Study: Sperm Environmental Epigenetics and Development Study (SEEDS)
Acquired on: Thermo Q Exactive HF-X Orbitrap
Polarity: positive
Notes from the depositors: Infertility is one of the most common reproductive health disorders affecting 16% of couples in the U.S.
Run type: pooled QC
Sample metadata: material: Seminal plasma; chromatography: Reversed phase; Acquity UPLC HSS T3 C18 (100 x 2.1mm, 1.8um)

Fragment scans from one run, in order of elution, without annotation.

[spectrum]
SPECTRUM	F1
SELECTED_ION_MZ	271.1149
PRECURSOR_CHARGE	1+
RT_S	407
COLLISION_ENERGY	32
# MZ|INTENSITY %
84.960|29
137.060|30
197.079|76
200.249|21
200.918|51
217.763|24
228.914|33
256.906|73
257.903|36
271.115|100

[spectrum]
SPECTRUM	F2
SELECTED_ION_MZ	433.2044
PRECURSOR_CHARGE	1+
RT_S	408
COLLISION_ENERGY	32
# MZ|INTENSITY %
84.045|2
84.080|1
110.072|4
171.057|1
433.204|100

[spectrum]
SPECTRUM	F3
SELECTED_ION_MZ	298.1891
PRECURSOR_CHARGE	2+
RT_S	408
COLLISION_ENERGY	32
# MZ|INTENSITY %
81.070|8
84.081|3
87.055|8
88.040|4
99.080|8
134.046|4
218.651|6
227.655|16
236.664|5
240.147|4
241.654|7
259.665|5
266.018|5
281.052|12
282.052|24
283.041|4
284.031|16
285.026|4
300.062|100
301.057|15
417.307|4
435.327|3
481.321|7

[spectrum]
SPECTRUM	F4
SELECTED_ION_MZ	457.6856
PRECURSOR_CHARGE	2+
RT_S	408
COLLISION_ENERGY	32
# MZ|INTENSITY %
86.096|25
88.039|10
110.071|32
141.102|8
156.102|13
159.092|5
183.113|5
188.071|4
201.123|100
202.126|7
229.118|8
235.082|4
253.093|14
349.124|6
350.112|3
367.135|5
482.163|7
686.254|16
687.260|4

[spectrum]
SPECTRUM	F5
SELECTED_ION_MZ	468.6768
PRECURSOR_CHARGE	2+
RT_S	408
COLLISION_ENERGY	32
# MZ|INTENSITY %
86.096|21
88.040|8
110.071|38
130.065|7
132.081|6
141.103|6
146.060|5
156.101|9
159.092|55
160.096|5
188.070|23
201.123|69
202.127|5
205.098|8
227.078|8
229.119|7
253.093|14
293.083|6
293.157|6
320.124|7
365.145|5
375.637|5
408.184|5
411.165|7
459.667|7
460.168|6
468.676|100
479.167|6
480.166|10
522.151|5
617.224|7
708.234|20
710.264|8
732.250|11
750.259|9
914.377|8

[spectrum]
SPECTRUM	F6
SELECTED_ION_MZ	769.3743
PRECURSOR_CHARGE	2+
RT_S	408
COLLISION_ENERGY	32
# MZ|INTENSITY %
110.071|44
120.081|21
129.102|47
157.097|36
166.061|11
167.082|16
185.093|27
195.086|11
197.129|14
204.135|33
207.123|16
216.098|10
217.107|10
224.103|22
235.119|43
311.134|16
322.177|10
329.146|19
389.214|37
448.215|10
526.261|25
544.239|12
548.296|12
553.263|11
623.327|83
624.330|22
657.316|100
657.817|57
658.318|12
760.372|21
760.863|22
915.423|12
985.487|20
1072.510|11
1129.541|12
1216.568|15

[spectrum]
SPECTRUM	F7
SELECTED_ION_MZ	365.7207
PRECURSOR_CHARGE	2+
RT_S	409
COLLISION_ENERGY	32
# MZ|INTENSITY %
72.081|14
84.045|22
84.081|20
86.097|67
102.055|10
110.072|5
129.068|19
129.102|100
130.050|6
130.105|4
148.061|20
183.150|3
197.129|51
198.131|4
215.140|17
225.121|4
228.169|4
242.186|24
244.657|6
247.129|16
256.163|5
341.253|6
375.224|27
376.226|4
488.307|19
489.310|4

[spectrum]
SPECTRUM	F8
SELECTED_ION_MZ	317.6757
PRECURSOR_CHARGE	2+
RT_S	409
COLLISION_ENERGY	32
# MZ|INTENSITY %
69.647|8
81.070|8
84.045|13
84.081|23
86.096|18
88.040|15
110.072|58
130.065|100
130.086|12
148.004|17
156.077|29
159.091|24
170.060|18
176.081|11
188.071|39
201.127|11
221.105|27
248.116|10
249.097|38
250.097|8
254.175|11
267.109|39
272.102|11
290.659|17
291.155|12
297.185|21
298.102|8
299.204|10
299.666|31
308.103|9
315.196|26
325.621|11
333.206|10
353.605|8
365.612|8
403.116|9

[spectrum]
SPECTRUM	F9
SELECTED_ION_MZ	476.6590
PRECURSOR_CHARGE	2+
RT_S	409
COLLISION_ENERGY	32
# MZ|INTENSITY %
86.097|9
110.071|18
130.065|20
132.081|12
159.092|100
160.095|6
188.071|16
201.122|6
250.581|6
259.098|7
272.103|9
284.092|5
302.102|5
308.094|8
316.606|7
317.109|8
329.617|12
353.599|4
365.607|8
374.614|15
381.109|6
383.619|7
387.078|5
398.135|5
410.140|6
413.087|4
419.146|12
424.153|9
457.182|5
467.653|45
468.154|18
476.659|61
496.140|5
633.194|5
748.222|5
766.229|9

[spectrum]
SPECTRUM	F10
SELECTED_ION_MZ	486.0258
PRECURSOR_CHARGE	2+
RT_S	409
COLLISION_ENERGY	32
# MZ|INTENSITY %
70.029|3
72.081|8
74.060|14
83.060|6
84.045|30
84.081|17
86.097|39
87.055|9
88.039|9
91.054|6
93.045|5
101.071|4
110.071|100
111.075|5
119.049|5
129.102|21
130.067|3
136.076|36
137.080|3
156.077|20
159.092|3
166.061|5
201.124|18
209.140|6
237.127|6
253.093|4
267.109|3
273.136|3
284.098|4
301.128|10
532.805|4

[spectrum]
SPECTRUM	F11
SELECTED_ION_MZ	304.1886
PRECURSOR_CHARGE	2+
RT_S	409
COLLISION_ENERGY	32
# MZ|INTENSITY %
55.054|3
85.028|7
110.071|17
130.049|3
145.049|4
156.077|3
218.867|3
231.167|5
231.665|2
240.172|11
240.672|4
249.178|46
249.679|19
258.183|27
258.685|8
272.181|33
272.680|15
280.682|3
281.186|76
281.687|26
295.183|18
295.685|6
304.190|100
388.283|4
452.297|4

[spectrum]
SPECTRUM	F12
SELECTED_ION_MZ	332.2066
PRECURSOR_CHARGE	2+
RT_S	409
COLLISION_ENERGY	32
# MZ|INTENSITY %
55.153|7
70.065|8
72.081|14
85.029|27
110.071|13
125.097|13
171.102|16
189.113|20
273.133|21
312.174|10
332.209|100
425.676|7

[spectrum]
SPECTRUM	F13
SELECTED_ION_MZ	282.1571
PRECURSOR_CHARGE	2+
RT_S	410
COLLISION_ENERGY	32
# MZ|INTENSITY %
55.848|7
81.070|10
97.064|10
110.072|78
122.071|21
150.066|12
156.077|100
167.092|31
178.061|17
185.098|7
186.025|10
195.087|42
201.127|7
213.096|95
213.136|10
214.100|9
228.145|8
236.173|11
246.157|24
253.881|21
264.151|39
264.647|9
272.615|25
273.121|8
284.026|10
297.186|45
298.188|11
300.061|60
315.195|43
333.206|12
350.233|8
371.986|7

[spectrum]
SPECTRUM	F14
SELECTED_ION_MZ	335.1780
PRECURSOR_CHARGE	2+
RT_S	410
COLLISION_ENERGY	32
# MZ|INTENSITY %
91.054|9
110.072|46
119.050|14
133.066|3
136.076|100
137.079|9
147.044|11
156.077|85
166.060|4
185.095|5
201.127|6
228.110|3
231.139|4
261.062|8
279.175|3
297.186|20
301.130|19
302.117|8
308.158|4
308.655|4
312.174|6
315.195|33
316.201|5
317.167|36
317.670|12
319.141|41
320.144|6
326.173|14
326.676|5
333.203|11
424.259|8
425.256|4
442.270|6
470.264|21
471.266|5
488.275|9

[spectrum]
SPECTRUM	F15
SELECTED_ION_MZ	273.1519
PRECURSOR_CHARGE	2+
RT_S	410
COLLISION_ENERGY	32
# MZ|INTENSITY %
81.070|14
99.080|8
110.071|92
122.072|13
131.087|8
156.077|100
159.118|10
167.093|30
178.061|13
195.087|45
196.087|7
201.127|9
202.874|10
202.912|37
212.636|9
213.098|86
216.888|7
218.867|15
220.883|15
230.906|19
240.892|9
258.900|72
259.902|8
263.615|27
264.150|30
264.647|9
279.173|9
281.624|12
297.184|49
298.186|9
315.193|29
371.157|6
389.163|14
423.218|6
470.262|8
523.668|6

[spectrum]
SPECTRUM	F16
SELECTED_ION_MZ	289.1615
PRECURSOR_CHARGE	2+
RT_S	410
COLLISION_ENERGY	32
# MZ|INTENSITY %
71.752|1
81.070|2
88.039|2
99.080|1
110.071|5
134.046|3
156.078|4
220.930|1
227.657|2
242.930|3
248.663|2
263.617|4
266.676|1
272.621|25
273.121|7
273.625|2
281.626|2
289.163|100
296.802|1
389.165|2

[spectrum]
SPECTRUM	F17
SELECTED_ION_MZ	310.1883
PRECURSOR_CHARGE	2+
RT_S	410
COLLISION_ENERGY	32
# MZ|INTENSITY %
81.070|3
109.063|4
110.071|22
227.147|5
246.172|5
255.178|26
255.677|10
264.183|27
264.685|7
269.176|6
278.181|30
278.679|14
287.186|88
287.688|28
301.184|11
301.685|4
310.190|100
400.288|3

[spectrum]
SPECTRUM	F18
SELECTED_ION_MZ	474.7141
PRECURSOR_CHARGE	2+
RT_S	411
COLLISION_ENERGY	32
# MZ|INTENSITY %
68.104|10
70.065|23
72.080|13
74.060|12
84.045|49
84.081|32
86.097|41
88.039|10
101.072|13
102.055|12
105.066|26
110.072|100
120.081|27
120.719|12
129.103|35
130.050|28
136.075|19
147.077|17
209.140|11
213.095|15
222.597|11
231.111|12
371.463|11
597.294|14

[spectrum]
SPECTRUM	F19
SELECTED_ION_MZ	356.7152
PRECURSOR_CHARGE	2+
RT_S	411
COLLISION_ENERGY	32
# MZ|INTENSITY %
74.060|41
84.081|37
86.097|92
94.501|25
120.081|60
129.103|100
142.531|27
197.128|62
247.131|27
338.130|41
375.220|35

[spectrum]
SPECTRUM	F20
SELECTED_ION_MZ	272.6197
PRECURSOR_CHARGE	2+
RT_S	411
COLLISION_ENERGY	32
# MZ|INTENSITY %
81.070|12
83.086|10
84.960|7
85.029|100
99.080|11
110.071|36
131.087|8
156.077|51
167.093|13
195.087|20
201.918|10
202.873|15
202.910|43
203.883|10
213.100|48
216.892|12
218.868|18
220.886|15
230.905|16
240.890|12
255.147|9
257.906|14
258.901|93
263.616|16
264.150|13
272.617|43
297.186|17
315.195|9
321.933|8
414.648|7
426.658|7

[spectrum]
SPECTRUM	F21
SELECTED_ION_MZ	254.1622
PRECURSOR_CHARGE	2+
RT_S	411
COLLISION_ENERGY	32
# MZ|INTENSITY %
61.579|10
70.064|14
72.081|14
81.070|96
99.080|59
100.075|17
106.364|8
114.103|86
132.078|9
158.112|13
161.119|9
167.119|25
180.105|10
187.116|15
214.157|30
217.107|11
223.162|34
223.662|15
236.150|100
236.653|28
240.940|16
245.157|63
245.363|9
272.445|9
288.197|45
347.242|27
473.348|11

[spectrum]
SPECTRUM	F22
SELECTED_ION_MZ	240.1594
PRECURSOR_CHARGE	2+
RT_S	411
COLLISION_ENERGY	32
# MZ|INTENSITY %
56.645|21
81.070|44
84.081|30
121.963|25
181.918|58
199.147|100
199.646|28
222.151|38
226.049|79
227.024|40
228.021|31
229.004|39
242.041|46
249.940|26

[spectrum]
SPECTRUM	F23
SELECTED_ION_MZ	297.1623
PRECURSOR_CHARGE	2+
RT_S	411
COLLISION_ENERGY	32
# MZ|INTENSITY %
73.047|3
81.070|5
243.139|5
261.147|9
265.021|6
267.000|3
281.051|23
283.031|20
299.062|100
300.066|5

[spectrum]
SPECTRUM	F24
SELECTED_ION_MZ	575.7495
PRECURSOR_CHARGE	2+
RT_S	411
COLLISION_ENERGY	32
# MZ|INTENSITY %
83.060|3
86.096|6
93.045|3
110.071|100
111.075|3
138.066|4
164.118|11
188.071|4
201.123|4
209.140|30
237.134|18
253.093|8
320.126|3
334.152|3
352.163|4
402.192|4
416.191|3
457.182|3
473.705|15
474.206|6
482.710|3
566.744|3
567.240|4
575.750|52
694.317|6
914.364|6

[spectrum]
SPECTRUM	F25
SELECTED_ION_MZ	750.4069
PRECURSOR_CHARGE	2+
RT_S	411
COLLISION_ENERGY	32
# MZ|INTENSITY %
129.102|87
130.050|43
147.076|64
185.165|91
212.102|28
213.088|29
213.159|49
226.119|48
230.114|20
231.097|36
241.081|34
242.151|22
243.142|36
257.121|38
258.109|34
259.093|25
275.135|30
341.220|35
360.141|24
403.230|48
442.253|32
517.273|48
571.292|40
588.310|100
635.325|21
644.334|26
687.380|47
700.341|22
741.409|23
741.895|35
800.465|30
813.432|28
912.495|37
929.507|26
1159.599|33
1353.729|20

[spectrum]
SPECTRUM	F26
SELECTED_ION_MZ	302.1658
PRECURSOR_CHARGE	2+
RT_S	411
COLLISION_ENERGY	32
# MZ|INTENSITY %
70.065|12
84.044|10
86.096|22
99.081|4
102.055|6
112.087|11
115.087|5
118.066|4
130.065|45
132.081|9
146.060|14
159.092|57
160.096|5
170.060|11
187.087|9
188.070|61
189.074|5
205.098|11
209.094|4
226.121|4
240.146|11
251.114|5
261.647|3
268.140|46
269.125|16
270.158|100
270.660|32
279.165|4
284.154|8
286.153|11
293.161|4
353.231|11
381.224|13
398.249|7
399.241|4
456.258|6

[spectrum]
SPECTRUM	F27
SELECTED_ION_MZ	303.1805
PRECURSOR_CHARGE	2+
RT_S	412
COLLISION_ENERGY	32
# MZ|INTENSITY %
70.065|6
84.045|4
86.096|10
109.064|5
110.071|32
112.087|5
130.066|23
131.069|10
132.081|4
146.061|5
156.077|5
159.092|24
160.096|10
188.070|21
189.074|14
239.165|11
240.148|5
248.171|56
248.671|20
257.176|27
257.676|8
262.165|7
268.141|16
269.137|15
270.660|49
271.171|56
271.671|25
280.107|4
280.178|100
280.680|34
284.659|5
286.153|5
294.176|21
294.676|7
382.227|5
457.255|5

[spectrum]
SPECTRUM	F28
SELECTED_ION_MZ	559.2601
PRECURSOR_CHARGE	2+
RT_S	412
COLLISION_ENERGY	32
# MZ|INTENSITY %
83.061|9
84.045|53
84.081|48
86.096|70
101.072|8
102.055|16
110.072|100
118.833|7
120.081|37
129.102|46
130.050|21
132.910|6
136.076|27
147.077|20
156.077|11
165.168|8
504.598|9
541.255|18
559.261|34
602.276|8

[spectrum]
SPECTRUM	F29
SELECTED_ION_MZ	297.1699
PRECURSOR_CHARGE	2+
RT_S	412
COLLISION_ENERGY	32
# MZ|INTENSITY %
73.047|4
81.070|4
99.080|3
243.138|6
261.148|11
265.020|8
266.994|4
279.164|4
281.051|22
283.030|19
299.062|100

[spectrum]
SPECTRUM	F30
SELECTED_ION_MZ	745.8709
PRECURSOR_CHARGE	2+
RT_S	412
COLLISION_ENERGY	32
# MZ|INTENSITY %
110.072|92
119.050|9
120.081|27
129.066|10
129.102|65
130.049|14
136.076|100
138.055|15
140.070|10
147.077|25
167.083|12
185.092|12
185.166|10
231.097|10
235.147|22
240.135|15
242.150|11
274.092|12
320.129|17
355.162|10
460.282|12
462.309|10
693.837|13
703.699|10
704.001|14
704.365|16
704.652|19
736.371|12
740.344|12
740.623|19
745.879|16
867.456|17
871.937|14
1055.508|16
1056.504|16

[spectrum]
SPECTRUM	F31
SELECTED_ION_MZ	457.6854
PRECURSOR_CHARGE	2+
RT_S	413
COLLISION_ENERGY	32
# MZ|INTENSITY %
84.044|3
86.097|25
88.039|11
110.071|35
129.103|3
141.102|6
156.102|11
183.113|5
188.071|4
201.081|4
201.124|100
202.127|8
225.097|3
229.120|8
235.083|4
253.093|12
349.130|4
367.134|4
430.108|3
482.164|6
686.244|18
687.248|4

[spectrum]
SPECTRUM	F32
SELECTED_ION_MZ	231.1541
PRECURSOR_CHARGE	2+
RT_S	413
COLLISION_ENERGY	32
# MZ|INTENSITY %
55.055|8
81.070|4
84.081|19
84.960|9
143.102|9
146.102|4
150.109|18
155.103|4
164.107|31
164.610|4
170.916|4
178.123|7
183.913|9
185.006|4
190.138|5
192.910|5
198.985|7
199.023|7
199.105|6
199.146|100
199.649|22
201.927|3
203.018|5
208.151|15
208.654|5
217.033|18
222.150|4
343.239|6

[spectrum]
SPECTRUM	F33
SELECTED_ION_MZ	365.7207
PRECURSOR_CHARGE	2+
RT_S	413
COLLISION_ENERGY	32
# MZ|INTENSITY %
53.725|20
84.081|33
86.096|38
92.049|24
94.215|24
108.676|22
138.056|100
168.067|39
216.370|34
225.365|21
336.930|27
592.262|28

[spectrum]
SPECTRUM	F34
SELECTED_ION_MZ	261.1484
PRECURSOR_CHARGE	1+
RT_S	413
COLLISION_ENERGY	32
# MZ|INTENSITY %
81.070|13
85.029|13
93.070|15
95.085|22
105.070|13
107.086|16
109.064|11
111.080|13
121.065|25
131.086|18
133.065|13
135.081|19
143.086|26
145.066|15
145.102|10
149.060|20
151.074|12
155.085|11
157.101|16
159.082|21
159.118|14
161.061|17
161.097|16
163.075|55
173.097|12
173.133|18
183.117|30
185.096|16
197.134|16
201.127|54
203.107|38
215.144|21
219.138|27
225.127|12
233.153|45
243.139|100

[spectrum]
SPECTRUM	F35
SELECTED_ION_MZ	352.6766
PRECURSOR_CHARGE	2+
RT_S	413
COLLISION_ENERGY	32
# MZ|INTENSITY %
60.045|26
74.622|5
84.045|21
84.983|4
86.096|100
88.040|8
93.143|4
98.580|5
102.055|7
104.025|4
106.050|79
110.071|10
110.825|5
112.089|6
129.067|13
147.075|6
201.125|9
212.105|7
240.098|36
240.146|6
244.091|5
259.626|5
268.141|7
280.075|6
291.067|7
317.099|11
326.153|7
335.115|24
338.101|5
339.162|6
355.125|42
371.139|5
373.139|15
440.210|7
458.216|8

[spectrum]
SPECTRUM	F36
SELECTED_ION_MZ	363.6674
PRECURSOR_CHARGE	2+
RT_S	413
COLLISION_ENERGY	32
# MZ|INTENSITY %
60.045|22
73.028|9
84.045|33
84.081|13
86.096|100
106.050|54
128.032|35
129.067|18
222.088|11
234.151|10
240.098|27
241.115|15
302.808|12
318.208|11
354.198|14
355.128|37
356.123|10
377.109|17
382.206|10
440.222|12
468.197|12
490.186|19
508.197|12

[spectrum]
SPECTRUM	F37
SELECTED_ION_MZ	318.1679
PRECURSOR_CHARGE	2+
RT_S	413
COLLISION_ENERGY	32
# MZ|INTENSITY %
84.045|26
85.029|17
95.085|11
103.862|8
105.251|8
110.072|94
150.129|9
156.077|100
166.064|9
174.320|10
177.086|9
178.097|9
218.867|11
221.103|30
249.097|60
266.179|11
267.107|61
297.186|50
315.192|47
333.204|10
423.417|11
630.770|10

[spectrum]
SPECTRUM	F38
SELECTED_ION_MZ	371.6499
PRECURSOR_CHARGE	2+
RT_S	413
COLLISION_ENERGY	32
# MZ|INTENSITY %
84.045|46
84.970|8
86.096|38
87.989|8
89.060|10
102.054|10
136.522|9
145.393|9
150.247|8
195.088|10
269.128|13
276.039|9
276.506|10
298.615|10
307.129|15
319.132|15
321.080|12
353.119|23
354.129|19
362.183|9
362.645|100
363.143|44
371.645|11
401.487|9
546.172|9

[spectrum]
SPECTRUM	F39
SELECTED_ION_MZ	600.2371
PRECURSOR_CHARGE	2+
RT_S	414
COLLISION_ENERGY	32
# MZ|INTENSITY %
84.044|58
84.081|26
86.096|73
101.071|18
102.055|23
107.447|6
110.072|100
111.075|8
119.049|6
120.081|17
129.067|12
129.102|40
130.049|25
136.076|21
147.077|22
159.090|8
183.112|6
185.091|7
185.165|9
187.145|6
190.131|6
195.086|8
201.124|15
207.116|7
215.141|6
240.095|9
244.090|6
355.125|6
486.222|6
555.279|8
591.299|7
695.329|8
695.649|16
695.995|18
696.332|16
727.346|9

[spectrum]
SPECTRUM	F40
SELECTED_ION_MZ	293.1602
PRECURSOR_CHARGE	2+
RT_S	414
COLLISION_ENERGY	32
# MZ|INTENSITY %
130.066|28
159.092|59
188.070|35
202.875|26
220.882|35
248.900|31
262.896|25
268.141|60
270.159|100
279.923|31
330.941|21
